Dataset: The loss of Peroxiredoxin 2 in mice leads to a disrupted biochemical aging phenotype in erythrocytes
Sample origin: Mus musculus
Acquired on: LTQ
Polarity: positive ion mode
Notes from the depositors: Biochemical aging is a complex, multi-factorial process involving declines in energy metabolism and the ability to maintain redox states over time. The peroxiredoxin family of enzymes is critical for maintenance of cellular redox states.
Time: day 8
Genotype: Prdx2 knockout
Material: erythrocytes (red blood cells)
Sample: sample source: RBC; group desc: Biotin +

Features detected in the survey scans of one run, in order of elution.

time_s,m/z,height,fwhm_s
352,306.3,1.8e4,5
352,720.0,1.7e4,4
352,348.3,1.5e4,3
352,514.4,1.5e4,5
352,904.7,1.5e4,2
352,649.4,1.5e4,3
352,864.6,1.2e4,3
352,623.7,6.5e4,3
352,284.4,6.3e4,2
352,436.1,5.3e4,8
352,671.0,4.1e4,2
352,207.1,3.6e4,16
352,601.3,3.5e4,3
352,791.7,2.9e4,4
352,213.1,2.5e4,5
352,305.3,2.4e4,5
352,479.0,2.4e4,5
352,381.2,2.1e4,5
352,866.3,2.0e4,3
352,899.6,2.0e4,6
352,754.8,1.8e4,2
352,694.8,1.7e4,4
352,726.3,1.6e4,2
352,885.3,1.6e4,3
352,137.1,1.6e4,15
352,225.2,1.6e4,3
352,889.7,1.6e4,2
352,539.1,1.3e4,6
352,689.3,1.3e4,2
352,786.8,7.3e4,6
352,194.9,5.1e4,13
352,867.5,3.4e4,5
352,403.5,2.6e4,6
352,515.5,2.6e4,4
352,869.2,2.5e4,4
352,471.3,2.3e4,5
352,559.5,2.1e4,3
352,697.6,2.0e4,2
352,860.5,1.6e4,3
352,134.2,1.5e4,16
